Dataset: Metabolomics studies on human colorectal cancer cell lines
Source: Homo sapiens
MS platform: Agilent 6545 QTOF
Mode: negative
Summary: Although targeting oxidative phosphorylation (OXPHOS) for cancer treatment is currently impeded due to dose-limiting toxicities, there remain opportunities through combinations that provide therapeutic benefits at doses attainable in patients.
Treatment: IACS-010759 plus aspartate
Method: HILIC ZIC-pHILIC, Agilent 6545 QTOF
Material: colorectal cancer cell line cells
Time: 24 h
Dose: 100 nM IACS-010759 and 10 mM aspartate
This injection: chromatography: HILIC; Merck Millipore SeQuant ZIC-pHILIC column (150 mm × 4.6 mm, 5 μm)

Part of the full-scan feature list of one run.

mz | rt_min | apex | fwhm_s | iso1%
529.461 | 3.30 | 4.4e4 | 26 | -
772.527 | 3.30 | 1.6e4 | 33 | -
253.216 | 3.31 | 3.2e4 | 29 | -
726.542 | 3.31 | 1.3e4 | 48 | 70
339.198 | 3.32 | 2.8e4 | 31 | -
722.510 | 3.32 | 2.1e4 | 45 | 47
648.627 | 3.32 | 1.9e4 | 27 | -
563.550 | 3.32 | 1.6e4 | 27 | -
819.548 | 3.33 | 4.4e4 | 49 | -
748.526 | 3.33 | 3.8e4 | 41 | 49
646.613 | 3.33 | 3.7e4 | 26 | 46
746.512 | 3.33 | 3.6e4 | 39 | 71
473.422 | 3.33 | 3.3e4 | 4 | -
221.154 | 3.33 | 2.3e4 | 39 | -
742.566 | 3.33 | 2.0e4 | 16 | -
822.574 | 3.33 | 2.0e4 | 48 | -
535.519 | 3.33 | 1.3e4 | 24 | -
538.518 | 3.33 | 1.1e4 | 25 | -
326.187 | 3.33 | 1.0e4 | 30 | -
844.571 | 3.33 | 9.0e3 | 44 | -
699.501 | 3.33 | 8.9e3 | 43 | -
281.247 | 3.34 | 6.2e4 | 30 | 21
281.266 | 3.34 | 2.9e4 | 31 | -
744.552 | 3.34 | 2.5e4 | 54 | 51
848.594 | 3.34 | 1.8e4 | 50 | 39
717.525 | 3.34 | 1.8e4 | 49 | -
537.508 | 3.34 | 1.5e4 | 26 | -
779.559 | 3.34 | 1.3e4 | 49 | -
776.548 | 3.34 | 1.1e4 | 42 | -
742.537 | 3.36 | 3.7e4 | 49 | 50
832.601 | 3.36 | 1.6e4 | 45 | 54
720.495 | 3.36 | 1.4e4 | 41 | -
714.539 | 3.36 | 1.1e4 | 44 | -
818.554 | 3.37 | 7.6e4 | 49 | -
495.244 | 3.37 | 1.7e4 | 26 | -
714.503 | 3.37 | 1.4e4 | 47 | -
339.222 | 3.37 | 1.4e4 | 33 | -
688.490 | 3.37 | 1.1e4 | 45 | -
536.506 | 3.38 | 3.9e4 | 27 | -
715.565 | 3.38 | 1.2e4 | 31 | -
820.569 | 3.39 | 1.4e5 | 49 | 47
792.539 | 3.39 | 1.0e5 | 51 | 47
846.584 | 3.39 | 7.6e4 | 47 | 53
716.523 | 3.39 | 3.9e4 | 51 | -
804.572 | 3.39 | 1.9e4 | 48 | -
325.184 | 3.40 | 4.5e4 | 37 | -
806.587 | 3.40 | 3.5e4 | 53 | 52
325.204 | 3.40 | 2.3e4 | 23 | -
419.249 | 3.40 | 1.3e4 | 38 | -
765.540 | 3.40 | 1.1e4 | 45 | -
327.231 | 3.40 | 9.7e3 | 28 | -
265.147 | 3.41 | 3.5e4 | 24 | -
790.532 | 3.41 | 2.9e4 | 50 | -
265.167 | 3.41 | 1.7e4 | 20 | 17
700.525 | 3.41 | 1.7e4 | 51 | -
750.537 | 3.41 | 1.2e4 | 49 | -
283.263 | 3.42 | 6.0e4 | 35 | -
766.532 | 3.42 | 4.0e4 | 53 | 45
283.282 | 3.42 | 3.0e4 | 33 | -
778.556 | 3.42 | 2.8e4 | 57 | -
297.157 | 3.42 | 1.9e4 | 33 | -
361.259 | 3.43 | 1.9e4 | 49 | 29
780.569 | 3.43 | 1.4e4 | 55 | -
315.136 | 3.43 | 1.2e4 | 20 | -
805.575 | 3.43 | 9.2e3 | 45 | -
791.530 | 3.45 | 1.5e4 | 48 | -
361.281 | 3.46 | 9.4e3 | 21 | 31
255.251 | 3.47 | 2.7e4 | 34 | 19
311.164 | 3.48 | 6.9e4 | 29 | 19
474.427 | 3.48 | 9.1e3 | 5 | -
284.267 | 3.49 | 1.2e4 | 39 | -
267.160 | 3.51 | 4.9e4 | 22 | 20
298.150 | 3.51 | 1.3e4 | 18 | -
255.232 | 3.53 | 5.2e4 | 36 | 22
207.139 | 3.53 | 3.6e4 | 20 | 16
298.128 | 3.53 | 2.2e4 | 17 | -
207.157 | 3.54 | 1.8e4 | 20 | -
312.152 | 3.54 | 1.3e4 | 9 | -
763.559 | 3.55 | 3.2e4 | 66 | -
295.175 | 3.56 | 5.4e4 | 16 | 17
764.536 | 3.56 | 2.4e4 | 67 | -
279.159 | 3.56 | 2.0e4 | 32 | -
295.154 | 3.57 | 9.9e4 | 16 | 19
235.170 | 3.57 | 3.5e4 | 20 | 20
235.188 | 3.57 | 1.7e4 | 21 | 20
209.154 | 3.57 | 1.6e4 | 30 | 18
251.164 | 3.57 | 1.4e4 | 18 | 18
221.172 | 3.57 | 1.2e4 | 39 | -
193.087 | 3.57 | 1.0e4 | 18 | -
225.149 | 3.57 | 9.3e3 | 25 | -
210.089 | 3.57 | 9.2e3 | 18 | -
271.118 | 3.58 | 2.1e4 | 17 | 17
230.986 | 3.58 | 1.0e4 | 96 | -
293.176 | 3.59 | 1.0e5 | 20 | 20
323.149 | 3.59 | 3.0e4 | 34 | 20
271.138 | 3.59 | 1.2e4 | 18 | -
279.179 | 3.59 | 9.6e3 | 31 | -
309.169 | 3.62 | 1.3e5 | 18 | 18
309.190 | 3.62 | 6.3e4 | 19 | 18
293.195 | 3.62 | 5.1e4 | 20 | 20
